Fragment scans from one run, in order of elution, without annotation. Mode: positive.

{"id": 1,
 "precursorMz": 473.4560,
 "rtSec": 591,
 "peaks": [[191.1803,34],[317.3217,100],[331.3439,56],[335.3367,75],[401.4136,94],[402.2326,34],[402.4120,59],[419.4235,72],[420.4280,30],[471.3342,33]]}

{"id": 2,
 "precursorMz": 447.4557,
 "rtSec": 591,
 "peaks": [[219.2144,33],[220.2219,24],[235.1471,21],[237.1591,23],[280.2238,30],[288.2818,23],[395.3650,21],[396.3670,20],[445.3499,100],[445.4552,42]]}

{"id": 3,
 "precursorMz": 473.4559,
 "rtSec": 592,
 "peaks": [[175.0159,34],[191.1769,34],[284.2914,31],[317.3247,60],[318.3228,28],[319.3271,35],[331.3387,40],[363.3655,34],[401.4117,100],[419.4223,61]]}

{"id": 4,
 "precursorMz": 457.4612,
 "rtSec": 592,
 "peaks": [[263.1810,38],[277.1979,31],[289.1960,45],[290.2077,65],[291.2112,40],[292.2155,62],[293.2264,47],[403.4319,100],[404.4275,48],[455.3380,41]]}

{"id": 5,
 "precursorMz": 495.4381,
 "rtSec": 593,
 "peaks": [[210.1508,10],[219.1393,11],[237.2245,13],[287.2231,11],[298.1695,10],[365.3579,22],[433.4400,16],[492.3815,17],[492.4657,10],[495.4377,100]]}

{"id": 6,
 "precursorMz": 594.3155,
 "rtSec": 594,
 "peaks": [[243.2096,1],[259.2257,1],[360.1763,1],[429.3721,1],[466.2163,1],[487.3808,2],[488.3826,1],[592.4517,3],[592.5831,1],[594.3153,100]]}

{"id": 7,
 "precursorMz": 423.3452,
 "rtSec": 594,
 "peaks": [[197.1285,3],[199.1515,7],[203.1148,2],[247.2435,2],[255.2105,3],[283.2709,3],[366.3803,2],[407.3535,3],[421.3463,7],[423.3452,100]]}

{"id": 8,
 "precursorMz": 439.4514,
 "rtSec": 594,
 "peaks": [[173.0199,100],[197.1291,50],[200.1461,45],[207.1151,59],[358.1428,61],[361.3840,50],[367.3774,45],[403.4248,68],[421.4439,86],[437.3633,75]]}

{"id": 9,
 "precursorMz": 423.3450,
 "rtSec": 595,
 "peaks": [[177.1599,7],[184.1170,6],[214.1361,6],[255.2128,17],[283.2601,6],[371.3685,7],[408.4286,9],[421.1762,8],[421.3545,17],[423.3459,100]]}

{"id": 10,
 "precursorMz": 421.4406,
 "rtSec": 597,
 "peaks": [[189.1657,38],[197.1293,53],[211.1449,45],[254.2012,62],[255.2071,95],[257.2261,38],[283.2600,100],[306.2770,66],[372.1638,30],[419.3351,96]]}

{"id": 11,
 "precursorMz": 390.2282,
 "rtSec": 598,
 "peaks": [[167.9922,60],[181.1023,25],[237.1844,27],[245.1182,25],[262.0846,32],[262.1807,26],[310.3087,100],[311.3197,47],[344.3221,63],[372.3333,29]]}

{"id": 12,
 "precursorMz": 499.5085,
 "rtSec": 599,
 "peaks": [[191.1133,29],[199.1447,27],[218.1132,28],[245.1544,36],[323.3317,33],[334.2432,31],[394.3495,44],[445.4788,57],[467.3501,100],[480.3342,28]]}

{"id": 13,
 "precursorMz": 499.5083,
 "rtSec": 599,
 "peaks": [[187.0853,21],[193.1962,29],[233.1198,22],[243.1357,33],[258.2195,28],[263.2752,27],[445.4670,23],[467.3426,100],[468.3599,26],[496.3825,21]]}

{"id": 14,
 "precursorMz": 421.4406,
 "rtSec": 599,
 "peaks": [[201.1655,24],[203.1780,24],[213.1680,24],[225.1628,25],[243.2112,24],[256.2155,25],[269.2216,38],[365.3239,100],[366.3231,31],[419.3358,35]]}

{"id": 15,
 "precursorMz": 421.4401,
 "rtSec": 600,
 "peaks": [[185.1301,34],[217.1578,30],[219.2124,32],[225.1640,28],[253.1940,41],[255.2117,80],[271.2387,28],[365.3203,100],[366.3318,50],[383.3290,64]]}

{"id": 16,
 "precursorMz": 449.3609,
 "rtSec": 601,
 "peaks": [[177.0734,14],[204.1866,9],[219.0894,10],[280.2227,10],[397.3864,13],[408.4579,21],[433.4360,11],[446.3448,10],[447.3652,32],[449.3600,100]]}

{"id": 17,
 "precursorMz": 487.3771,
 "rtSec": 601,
 "peaks": [[175.0128,8],[221.1360,6],[310.2836,7],[311.2908,7],[454.3017,7],[455.3504,100],[456.3548,30],[457.3596,15],[485.3651,7],[487.3738,85]]}

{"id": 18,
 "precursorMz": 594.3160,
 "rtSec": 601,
 "peaks": [[245.2292,1],[360.1729,1],[362.1887,1],[411.3638,1],[423.3629,1],[560.3411,2],[591.4630,1],[592.3016,5],[592.3796,4],[594.3138,100]]}

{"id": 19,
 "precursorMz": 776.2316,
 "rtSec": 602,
 "peaks": [[223.0637,27],[299.0613,49],[355.0701,100],[356.0709,25],[359.0287,62],[371.1034,29],[429.0876,28],[603.5409,33],[693.9854,20],[719.5186,24]]}

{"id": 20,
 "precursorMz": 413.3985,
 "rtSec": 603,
 "peaks": [[189.1288,13],[189.1643,12],[189.1866,15],[201.1870,100],[245.2363,17],[257.2241,14],[354.3734,35],[355.3838,14],[359.2950,16],[411.3755,47]]}

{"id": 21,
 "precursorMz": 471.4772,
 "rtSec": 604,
 "peaks": [[263.1813,5],[282.2802,23],[283.2820,5],[304.2184,8],[364.3584,100],[365.3606,42],[366.3650,9],[469.3494,4]]}

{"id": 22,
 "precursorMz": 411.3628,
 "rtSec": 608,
 "peaks": [[211.1544,13],[245.1940,9],[246.2152,9],[249.2578,9],[274.2609,14],[276.1789,8],[348.2215,8],[393.3638,8],[409.3436,14],[411.3623,100]]}

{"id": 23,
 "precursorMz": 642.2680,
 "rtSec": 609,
 "peaks": [[177.0898,6],[238.2140,7],[308.2965,100],[309.2960,25],[469.3568,5],[475.2807,55],[476.2832,16],[477.2733,6],[639.4902,6]]}

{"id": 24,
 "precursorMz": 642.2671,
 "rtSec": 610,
 "peaks": [[212.2079,4],[308.2943,100],[309.3003,15],[377.3172,6],[383.2280,4],[475.2796,54],[476.2843,16],[477.2794,9],[639.4352,7],[640.4461,6]]}

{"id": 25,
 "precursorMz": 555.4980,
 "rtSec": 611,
 "peaks": [[213.1642,11],[217.1937,89],[235.2078,52],[236.2097,15],[253.2132,21],[256.2653,14],[262.2532,100],[263.2536,33],[280.2685,20],[285.0052,14]]}

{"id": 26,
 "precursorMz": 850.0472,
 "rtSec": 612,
 "peaks": [[233.1793,5],[309.2850,7],[395.4118,5],[808.0011,100],[809.0046,16],[846.4310,5],[846.6389,6],[847.4341,5],[847.5458,9],[848.5457,7]]}

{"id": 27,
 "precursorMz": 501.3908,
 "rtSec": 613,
 "peaks": [[469.3653,82],[470.3671,29],[471.3708,7],[501.3917,100]]}

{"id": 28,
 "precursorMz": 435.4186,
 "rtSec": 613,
 "peaks": [[187.1455,38],[211.1457,26],[225.1677,23],[253.1968,30],[287.2690,22],[369.3528,22],[379.3355,100],[380.3418,66],[397.3520,20],[433.3482,31]]}

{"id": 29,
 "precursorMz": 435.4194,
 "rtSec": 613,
 "peaks": [[185.1367,21],[189.1668,21],[201.1605,18],[211.1530,18],[213.1637,35],[225.1652,48],[379.3358,100],[380.3407,75],[397.3453,41],[398.3367,18]]}

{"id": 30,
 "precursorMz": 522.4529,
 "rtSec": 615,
 "peaks": [[205.1614,27],[233.2239,27],[239.1771,26],[241.1584,27],[381.3539,69],[391.3428,43],[409.3512,53],[423.3617,35],[441.3689,77],[522.4578,100]]}

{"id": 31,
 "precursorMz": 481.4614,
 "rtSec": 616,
 "peaks": [[247.1479,29],[311.2389,25],[317.2222,24],[353.3708,25],[372.3759,37],[373.3995,28],[413.4197,100],[422.3976,24],[431.4202,53],[432.4205,29]]}

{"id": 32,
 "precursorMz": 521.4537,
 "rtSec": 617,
 "peaks": [[185.1566,9],[254.0870,8],[269.1850,8],[381.3554,16],[383.3607,10],[391.3380,12],[409.3463,11],[441.3702,29],[518.4352,7],[521.4516,100]]}

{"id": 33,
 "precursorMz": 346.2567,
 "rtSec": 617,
 "peaks": [[188.1436,1],[258.7642,2],[284.2929,1],[302.2859,1],[330.3008,1],[342.8868,1],[344.3015,1],[344.3288,3],[346.2560,100]]}

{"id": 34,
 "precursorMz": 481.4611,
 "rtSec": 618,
 "peaks": [[269.1912,13],[294.0551,14],[318.2345,18],[390.4113,16],[405.2731,18],[434.2481,14],[478.4596,15],[479.2373,16],[479.4448,100],[481.4590,18]]}

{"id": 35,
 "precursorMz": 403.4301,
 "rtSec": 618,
 "peaks": [[170.0894,46],[177.1704,43],[182.1225,53],[251.1999,49],[265.2221,45],[266.1950,43],[266.2159,46],[293.2480,100],[401.2810,50],[403.4269,48]]}

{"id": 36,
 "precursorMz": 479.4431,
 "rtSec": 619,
 "peaks": [[175.0747,8],[185.1234,8],[209.1349,8],[297.2150,11],[309.2964,9],[377.1431,9],[404.2439,34],[432.2400,12],[477.4384,9],[479.4441,100]]}

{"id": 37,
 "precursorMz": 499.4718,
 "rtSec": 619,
 "peaks": [[331.3371,13],[363.3619,100],[364.3689,26],[387.4013,15],[411.3935,20],[413.4093,51],[414.4207,25],[429.4117,66],[431.4250,14],[447.4202,16]]}

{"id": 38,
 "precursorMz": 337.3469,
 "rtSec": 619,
 "peaks": [[195.0955,13],[200.1977,16],[219.1181,13],[225.1382,10],[247.1645,11],[256.2650,100],[257.2723,17],[266.1295,11],[305.1548,11],[335.2097,15]]}

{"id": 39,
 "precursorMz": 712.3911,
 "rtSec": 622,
 "peaks": [[710.3757,97],[712.3913,100]]}

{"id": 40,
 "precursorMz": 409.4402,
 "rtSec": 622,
 "peaks": [[177.1577,7],[181.0983,6],[185.1385,7],[189.1257,9],[298.3154,8],[316.1195,7],[365.3221,7],[368.3892,100],[369.3942,27],[370.3947,8]]}

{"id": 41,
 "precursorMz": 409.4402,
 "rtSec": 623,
 "peaks": [[204.1871,14],[213.1623,13],[299.1848,14],[326.2123,14],[326.3383,30],[368.3874,100],[369.3880,23],[394.3948,14],[406.3487,12],[407.3417,14]]}

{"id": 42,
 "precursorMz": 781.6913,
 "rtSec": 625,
 "peaks": [[184.0752,72],[195.0031,31],[237.2225,100],[255.2294,23],[473.4247,33],[491.4525,52],[509.4573,28],[589.5157,23],[591.5356,44],[779.6016,38]]}

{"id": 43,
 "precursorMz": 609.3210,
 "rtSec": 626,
 "peaks": [[191.1855,11],[193.1551,15],[245.2268,68],[263.2395,79],[264.2354,16],[308.2963,37],[310.3218,17],[442.3351,100],[443.3380,27],[607.4456,16]]}

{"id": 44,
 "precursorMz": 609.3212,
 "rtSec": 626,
 "peaks": [[245.2258,73],[255.2146,34],[263.2386,73],[279.2193,25],[299.1628,28],[308.2968,58],[442.3360,100],[443.3354,55],[606.4717,29],[607.4384,64]]}

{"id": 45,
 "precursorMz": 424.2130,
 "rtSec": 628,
 "peaks": [[167.9934,100],[169.9980,15],[173.1283,20],[187.1472,40],[190.1650,19],[201.1625,87],[215.1815,21],[257.2254,100],[258.2307,32],[422.3041,27]]}

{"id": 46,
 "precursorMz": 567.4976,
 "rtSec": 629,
 "peaks": [[189.1705,29],[217.1924,100],[235.2080,32],[253.2162,44],[254.2038,23],[281.2997,23],[283.2967,22],[310.3039,59],[450.4705,21],[565.4597,20]]}

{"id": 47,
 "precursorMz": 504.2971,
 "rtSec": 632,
 "peaks": [[167.9945,100],[168.9986,33],[169.9917,33],[185.1311,36],[245.2270,49],[251.0979,20],[253.0382,20],[263.2373,37],[264.1565,19],[490.3651,19]]}

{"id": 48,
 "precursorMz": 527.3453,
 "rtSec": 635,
 "peaks": [[204.7791,4],[243.1368,13],[244.1389,6],[255.0880,4],[310.0696,4],[423.4256,4],[508.4038,4],[513.3392,4],[525.4171,6],[527.3436,100]]}

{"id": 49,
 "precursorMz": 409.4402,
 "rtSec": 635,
 "peaks": [[175.1188,100],[189.1261,57],[203.1795,74],[220.1302,54],[227.1375,39],[251.1785,44],[269.2370,50],[275.2714,99],[284.2961,43],[351.2256,41]]}

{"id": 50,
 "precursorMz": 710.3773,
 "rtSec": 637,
 "peaks": [[191.1815,1],[244.1159,2],[309.2366,2],[423.3620,4],[433.3083,2],[525.3239,1],[694.5994,2],[707.4542,1],[708.3654,3],[710.3770,100]]}

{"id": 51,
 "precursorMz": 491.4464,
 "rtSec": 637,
 "peaks": [[284.2929,100],[285.2935,34],[311.2346,5],[366.3733,76],[367.3789,27],[412.9344,5],[428.3066,5],[488.3927,7],[488.4343,7],[489.4233,6]]}

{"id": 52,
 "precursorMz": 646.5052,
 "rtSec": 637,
 "peaks": [[251.1797,11],[252.1905,4],[375.3057,7],[377.3201,100],[378.3255,28],[393.3150,6],[393.3437,4],[394.3170,5],[617.4497,5],[644.5830,5]]}

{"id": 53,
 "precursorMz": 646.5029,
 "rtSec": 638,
 "peaks": [[193.1197,7],[251.1776,8],[377.3193,100],[378.3266,25],[379.3304,6],[393.3127,9],[425.3417,8],[643.5020,12],[644.4922,6],[646.5087,10]]}

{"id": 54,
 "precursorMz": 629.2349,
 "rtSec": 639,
 "peaks": [[167.9944,16],[319.2191,7],[462.2484,100],[463.2515,28],[464.2479,13]]}

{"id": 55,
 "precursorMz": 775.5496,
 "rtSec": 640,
 "peaks": [[285.0082,18],[299.0551,19],[313.2744,18],[365.2272,31],[429.0847,28],[433.3052,26],[603.5378,42],[604.5376,35],[693.9897,19],[775.5568,100]]}

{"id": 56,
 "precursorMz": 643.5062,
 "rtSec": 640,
 "peaks": [[337.2359,28],[353.2661,22],[375.2074,15],[377.3233,32],[425.3622,18],[497.3847,22],[498.3798,25],[547.3734,16],[641.4490,100],[641.5316,16]]}

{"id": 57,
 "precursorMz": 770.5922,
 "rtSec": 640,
 "peaks": [[195.0033,40],[337.1935,17],[377.3198,100],[378.3249,29],[549.4474,17],[575.4944,19],[577.5275,38],[631.5656,36],[767.5327,24],[768.5847,19]]}

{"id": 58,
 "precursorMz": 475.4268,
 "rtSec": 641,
 "peaks": [[189.0714,12],[191.1887,8],[195.0859,14],[195.1147,100],[209.1333,16],[211.1542,8],[223.1159,8],[308.2492,13],[436.4783,9],[473.3811,30]]}

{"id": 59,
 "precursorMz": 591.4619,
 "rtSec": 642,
 "peaks": [[182.0451,17],[309.3034,15],[310.3059,28],[333.2402,32],[341.3080,13],[533.4608,16],[573.4341,14],[589.4489,18],[589.4890,29],[591.4583,100]]}

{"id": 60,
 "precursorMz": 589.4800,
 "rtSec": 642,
 "peaks": [[333.2395,100],[334.2434,41],[418.2530,59],[420.2541,16],[474.3147,49],[475.3175,84],[531.3765,26],[587.4166,16],[587.4670,41],[589.4744,39]]}

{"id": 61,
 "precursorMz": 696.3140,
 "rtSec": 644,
 "peaks": [[169.1064,8],[213.1635,9],[362.3405,100],[363.3521,26],[475.3076,10],[529.3334,37],[530.3388,29],[558.6176,9],[586.4570,10],[693.6360,9]]}

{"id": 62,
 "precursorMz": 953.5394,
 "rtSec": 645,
 "peaks": [[415.1760,18],[563.2267,100],[564.2305,40],[619.2922,61],[620.2978,29],[675.3516,78],[676.3574,30],[731.4144,41],[732.4169,30],[733.4238,22]]}

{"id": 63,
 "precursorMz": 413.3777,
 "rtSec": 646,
 "peaks": [[173.1344,26],[197.0091,17],[217.1702,28],[241.1861,22],[297.2699,17],[328.9665,18],[356.3301,19],[395.3698,72],[411.4330,59],[413.3738,100]]}

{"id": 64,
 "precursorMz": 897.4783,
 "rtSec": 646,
 "peaks": [[249.1131,11],[275.1666,10],[415.1742,28],[482.3145,13],[563.2312,100],[564.2274,25],[619.2936,58],[620.2949,22],[675.3522,52],[676.3555,20]]}

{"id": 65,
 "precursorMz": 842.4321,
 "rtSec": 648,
 "peaks": [[233.0891,6],[422.4327,7],[508.4380,5],[691.4627,5],[838.6342,10],[839.6395,24],[840.4201,6],[840.5981,7],[840.6271,7],[842.4362,100]]}

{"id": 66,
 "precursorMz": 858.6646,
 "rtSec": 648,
 "peaks": [[330.2632,19],[367.1859,22],[526.4507,38],[678.6051,100],[679.6029,87],[696.6125,40],[697.6163,19],[838.4418,15],[856.4416,25],[856.6191,30]]}

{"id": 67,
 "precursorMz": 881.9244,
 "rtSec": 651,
 "peaks": [[223.2406,11],[293.3242,7],[405.4437,9],[421.4418,19],[423.4548,21],[547.2292,14],[579.2618,7],[606.2494,16],[607.2540,100],[608.2569,16]]}

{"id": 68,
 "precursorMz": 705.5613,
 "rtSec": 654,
 "peaks": [[280.2631,6],[363.2643,6],[377.3223,10],[409.3429,7],[455.3928,7],[643.4907,6],[702.3907,6],[702.5596,9],[703.5508,10],[705.5629,100]]}

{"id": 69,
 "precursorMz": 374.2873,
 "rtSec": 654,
 "peaks": [[261.1516,5],[329.8949,2],[330.7249,2],[372.3632,4],[374.2886,100]]}

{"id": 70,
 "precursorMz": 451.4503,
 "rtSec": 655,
 "peaks": [[252.1883,7],[275.2704,6],[285.2613,8],[311.1804,6],[418.3846,9],[434.3832,100],[435.3846,21],[436.3874,10],[448.4555,13],[449.3777,10]]}

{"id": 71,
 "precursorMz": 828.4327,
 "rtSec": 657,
 "peaks": [[185.1313,6],[221.1620,7],[299.1249,9],[327.1575,7],[491.4516,7],[825.5736,9],[825.6108,17],[826.4339,100],[826.5916,10],[828.4354,96]]}

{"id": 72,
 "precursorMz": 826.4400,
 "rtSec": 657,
 "peaks": [[244.1094,10],[267.0853,8],[279.2436,10],[330.2495,8],[364.1695,10],[381.2159,9],[823.5939,8],[823.6209,8],[824.6054,8],[826.4380,100]]}

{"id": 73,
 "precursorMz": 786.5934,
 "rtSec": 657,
 "peaks": [[184.0728,61],[195.0039,100],[373.1881,31],[435.3099,33],[551.5022,30],[575.4996,44],[591.5405,44],[617.5431,31],[675.4714,32],[784.5771,85]]}

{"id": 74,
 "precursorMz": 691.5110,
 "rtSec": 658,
 "peaks": [[575.5035,16],[577.3769,6],[578.3778,5],[579.3887,15],[631.5266,6],[688.5532,7],[688.5803,8],[689.4329,6],[689.4949,26],[691.5163,100]]}

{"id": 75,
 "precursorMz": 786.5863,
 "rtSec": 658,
 "peaks": [[173.1321,8],[184.0724,24],[185.0741,7],[195.0039,41],[219.1405,6],[290.1387,8],[377.3205,6],[672.4410,8],[784.5774,10],[786.5827,100]]}

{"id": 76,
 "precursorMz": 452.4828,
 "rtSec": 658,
 "peaks": [[177.1615,3],[255.2054,4],[255.2647,4],[259.1386,6],[336.3861,5],[432.3430,4],[434.3805,15],[435.3877,4],[438.1400,5],[452.4843,100]]}

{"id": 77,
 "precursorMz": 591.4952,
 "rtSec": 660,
 "peaks": [[279.1531,3],[307.2254,54],[308.2273,5],[348.2564,2],[589.4868,3],[591.4971,100]]}

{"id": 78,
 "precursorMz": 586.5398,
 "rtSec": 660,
 "peaks": [[167.9931,11],[180.1535,10],[189.1661,14],[191.1807,10],[194.1666,13],[217.1961,100],[218.1994,12],[235.2073,49],[236.2119,11],[253.2140,58]]}

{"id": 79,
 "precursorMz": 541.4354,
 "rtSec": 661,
 "peaks": [[163.1524,10],[261.1235,33],[262.1248,12],[312.3052,11],[401.2780,91],[402.2803,23],[493.5169,14],[498.3983,10],[539.4431,12],[541.4410,100]]}

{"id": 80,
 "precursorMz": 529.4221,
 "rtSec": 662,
 "peaks": [[213.1629,10],[235.2393,13],[387.2725,9],[389.4237,14],[421.2921,9],[462.3777,9],[523.3542,13],[526.5399,9],[527.4279,41],[529.4193,100]]}

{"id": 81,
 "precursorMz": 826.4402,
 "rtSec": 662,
 "peaks": [[308.2976,4],[356.0905,4],[360.1972,5],[362.3539,4],[643.4868,4],[823.6153,8],[824.5270,4],[824.6048,5],[824.7144,4],[826.4420,100]]}

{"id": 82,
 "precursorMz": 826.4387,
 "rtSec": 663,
 "peaks": [[236.0779,4],[299.1316,4],[307.1903,3],[353.2696,3],[460.4178,3],[823.5585,8],[823.6476,5],[824.5946,3],[824.7659,3],[826.4372,100]]}

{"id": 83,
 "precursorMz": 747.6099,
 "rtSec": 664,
 "peaks": [[207.1400,1],[308.1489,1],[377.3237,1],[407.3835,1],[577.5168,2],[603.5108,1],[603.5504,1],[745.5400,2],[745.5909,4],[747.6102,100]]}

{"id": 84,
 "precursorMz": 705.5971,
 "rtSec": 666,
 "peaks": [[190.1252,3],[277.0599,3],[434.3017,3],[447.3625,3],[669.5093,7],[671.4903,3],[703.4262,3],[703.5242,8],[703.5803,7],[705.5995,100]]}

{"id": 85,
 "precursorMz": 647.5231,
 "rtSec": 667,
 "peaks": [[237.1080,5],[321.1764,5],[362.3488,7],[406.2694,5],[492.4434,5],[579.4546,5],[614.4767,5],[645.4882,13],[645.5361,28],[647.5250,100]]}

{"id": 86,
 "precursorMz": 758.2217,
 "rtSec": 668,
 "peaks": [[184.0734,40],[239.0929,25],[281.0509,35],[299.0627,100],[300.0627,30],[341.0159,24],[355.0731,28],[359.0295,64],[415.0381,53],[429.0875,26]]}

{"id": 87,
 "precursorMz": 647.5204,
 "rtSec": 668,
 "peaks": [[224.1196,5],[227.1736,5],[289.1653,5],[409.2679,6],[535.3345,11],[611.4133,5],[644.6160,8],[645.4418,8],[645.5465,33],[647.5200,100]]}

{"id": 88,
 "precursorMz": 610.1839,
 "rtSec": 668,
 "peaks": [[239.0943,59],[268.9823,18],[281.0505,19],[285.0098,33],[299.0615,59],[310.3051,27],[355.0721,100],[356.0724,34],[400.9846,23],[418.9933,18]]}

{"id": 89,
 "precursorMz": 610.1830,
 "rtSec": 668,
 "peaks": [[239.0945,41],[266.9988,19],[285.0096,45],[299.0632,44],[300.0643,14],[355.0688,100],[356.0730,28],[357.0699,16],[400.9813,20],[418.9963,19]]}

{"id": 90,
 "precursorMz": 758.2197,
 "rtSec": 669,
 "peaks": [[184.0741,47],[225.0441,41],[281.0486,35],[299.0607,100],[300.0606,25],[341.0212,25],[355.0704,43],[359.0262,61],[415.0382,63],[416.0381,31]]}

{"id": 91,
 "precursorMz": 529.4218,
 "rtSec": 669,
 "peaks": [[497.3972,100],[498.4012,39],[499.4008,6],[529.4221,92]]}

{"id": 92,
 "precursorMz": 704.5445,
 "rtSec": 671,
 "peaks": [[286.1454,41],[287.1470,42],[322.1649,81],[323.1652,29],[350.1646,100],[355.0710,26],[434.2957,50],[462.2767,21],[701.5338,30],[702.5556,26]]}

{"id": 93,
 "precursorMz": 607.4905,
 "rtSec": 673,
 "peaks": [[310.3095,18],[351.2525,62],[355.0727,16],[362.2718,38],[400.9844,20],[465.4579,16],[604.4864,69],[604.6011,17],[605.4940,100],[607.4921,82]]}

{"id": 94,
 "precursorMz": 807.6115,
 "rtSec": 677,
 "peaks": [[172.1195,14],[198.9726,18],[617.5495,17],[772.5889,15],[773.5623,14],[803.5805,24],[804.5872,18],[805.5534,36],[805.5983,49],[807.6132,100]]}

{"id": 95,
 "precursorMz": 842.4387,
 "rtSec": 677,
 "peaks": [[181.1340,6],[215.1763,6],[287.1285,8],[351.2428,6],[427.3694,7],[781.5509,9],[839.6032,6],[840.4548,28],[840.6569,36],[842.4476,100]]}

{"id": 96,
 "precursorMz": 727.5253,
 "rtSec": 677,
 "peaks": [[317.2001,35],[377.3195,28],[431.3003,27],[433.3076,49],[434.3071,26],[685.4304,34],[724.3998,39],[725.3937,56],[725.4989,28],[727.5221,100]]}

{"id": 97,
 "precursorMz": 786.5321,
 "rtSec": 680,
 "peaks": [[184.0731,17],[195.0037,14],[495.2659,31],[551.3270,100],[552.3297,33],[591.5247,9],[607.3880,63],[608.3969,38],[663.4573,38],[664.4769,9]]}

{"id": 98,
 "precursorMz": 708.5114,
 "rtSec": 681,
 "peaks": [[495.2631,48],[496.2751,12],[551.3325,100],[552.3315,59],[607.3887,66],[608.3973,22],[609.3954,25],[663.4546,18],[664.4578,15],[687.4505,14]]}

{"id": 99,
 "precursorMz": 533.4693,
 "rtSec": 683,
 "peaks": [[235.0974,9],[281.2938,12],[282.2819,100],[283.2746,10],[299.3078,16],[420.9547,10],[500.3685,10],[530.4935,11],[530.5614,11],[531.3824,10]]}

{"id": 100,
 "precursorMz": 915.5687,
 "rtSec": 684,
 "peaks": [[577.2436,62],[578.2695,21],[591.2613,50],[592.2719,23],[635.2820,37],[636.2521,46],[637.2695,100],[638.2704,29],[913.5828,35],[915.5669,83]]}

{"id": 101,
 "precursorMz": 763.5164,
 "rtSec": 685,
 "peaks": [[351.2490,22],[457.3474,26],[498.3595,22],[575.4205,21],[643.4281,24],[702.5385,23],[705.4946,29],[759.5652,29],[760.5643,31],[761.6191,100]]}

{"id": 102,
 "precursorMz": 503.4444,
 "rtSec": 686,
 "peaks": [[223.1443,11],[232.2065,2],[304.3243,3],[313.2518,3],[470.4160,3],[471.4115,3],[485.4207,2],[500.4322,5],[501.5189,2],[503.4440,100]]}

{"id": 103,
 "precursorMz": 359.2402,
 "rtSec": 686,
 "peaks": [[233.0457,8],[234.8496,9],[256.1969,14],[357.2091,4],[359.2411,100]]}

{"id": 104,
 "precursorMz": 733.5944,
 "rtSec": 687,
 "peaks": [[201.1607,15],[267.1568,7],[433.3203,18],[434.3089,25],[435.3246,7],[439.3534,6],[730.5488,11],[731.5471,22],[731.6029,9],[733.5916,100]]}

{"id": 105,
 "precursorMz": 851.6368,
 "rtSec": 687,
 "peaks": [[245.2301,7],[676.3817,8],[683.8822,8],[808.0070,42],[847.4702,9],[847.6544,7],[848.6506,20],[849.6307,9],[849.6735,9],[851.6398,100]]}

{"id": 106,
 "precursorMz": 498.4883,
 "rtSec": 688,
 "peaks": [[251.2336,11],[291.2730,13],[317.3155,12],[319.3281,11],[332.3436,14],[338.3498,12],[359.3676,14],[413.4113,100],[414.4160,28],[415.4299,36]]}

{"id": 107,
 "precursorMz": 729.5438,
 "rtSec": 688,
 "peaks": [[201.1637,5],[378.3177,6],[433.3077,100],[434.3125,32],[439.3506,4],[685.4404,7],[726.4081,14],[727.4188,8],[727.4774,19],[729.5428,49]]}

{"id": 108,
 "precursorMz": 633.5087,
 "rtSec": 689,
 "peaks": [[235.0982,21],[238.0969,6],[253.1145,5],[453.2245,5],[505.4749,7],[552.3260,5],[630.4738,5],[631.4491,8],[631.5046,8],[633.5051,100]]}

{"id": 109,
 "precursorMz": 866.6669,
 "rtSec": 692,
 "peaks": [[287.0136,6],[563.3282,5],[587.4295,5],[591.2736,15],[593.2855,7],[719.4993,7],[863.5619,6],[863.6701,10],[864.6985,6],[866.6624,100]]}

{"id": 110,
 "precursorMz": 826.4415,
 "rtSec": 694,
 "peaks": [[235.2117,4],[262.2273,4],[359.2342,3],[427.2704,5],[467.3665,6],[478.3268,3],[492.2563,3],[523.3886,3],[823.6176,4],[826.4398,100]]}

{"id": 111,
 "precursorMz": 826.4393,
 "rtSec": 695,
 "peaks": [[179.1753,5],[269.2120,4],[346.2018,4],[487.3214,4],[530.3264,3],[823.6152,7],[824.4159,3],[824.5323,3],[824.6086,9],[826.4400,100]]}

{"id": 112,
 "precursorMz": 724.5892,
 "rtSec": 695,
 "peaks": [[317.2238,23],[377.3225,53],[378.3240,37],[411.3660,9],[433.3100,100],[434.3087,12],[445.2141,10],[627.5370,9],[705.4909,16],[722.5504,13]]}

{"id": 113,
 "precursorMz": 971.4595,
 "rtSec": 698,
 "peaks": [[675.1519,41],[677.1464,17],[693.1624,100],[694.1751,40],[695.1601,44],[696.1647,49],[697.1600,35],[967.6904,26],[969.7773,18],[971.4551,53]]}

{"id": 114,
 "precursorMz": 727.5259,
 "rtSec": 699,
 "peaks": [[229.1525,12],[317.2130,39],[318.2109,14],[377.3162,11],[394.3419,11],[433.3068,100],[434.3085,28],[724.4037,18],[725.3965,16],[727.5219,49]]}

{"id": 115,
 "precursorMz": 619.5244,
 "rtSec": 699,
 "peaks": [[236.2212,14],[249.1987,10],[267.0646,10],[279.1588,17],[307.2274,66],[308.2298,25],[457.9993,14],[616.5060,10],[617.5149,48],[619.5250,100]]}

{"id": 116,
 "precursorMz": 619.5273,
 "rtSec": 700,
 "peaks": [[224.1477,9],[243.1250,13],[248.2751,10],[271.2425,10],[307.2264,47],[616.4552,9],[616.5945,25],[617.4763,15],[617.5090,30],[619.5234,100]]}

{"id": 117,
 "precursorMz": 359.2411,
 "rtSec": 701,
 "peaks": [[291.0697,11],[297.1695,16],[304.1741,10],[357.2172,11],[359.2392,100]]}

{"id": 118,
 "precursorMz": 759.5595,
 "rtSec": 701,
 "peaks": [[184.0720,49],[194.9999,26],[349.2367,38],[351.2434,12],[433.3084,100],[434.3079,39],[435.3191,11],[563.5180,12],[756.5560,15],[759.5587,56]]}

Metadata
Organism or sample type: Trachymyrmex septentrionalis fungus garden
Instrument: maXis
Study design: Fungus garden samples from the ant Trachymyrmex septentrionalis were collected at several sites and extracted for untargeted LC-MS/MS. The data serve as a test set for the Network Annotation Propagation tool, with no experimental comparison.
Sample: material: fungus garden; method: C18 reversed phase, ESI, maXis Q-TOF; extract: dichloromethane/methanol
Title: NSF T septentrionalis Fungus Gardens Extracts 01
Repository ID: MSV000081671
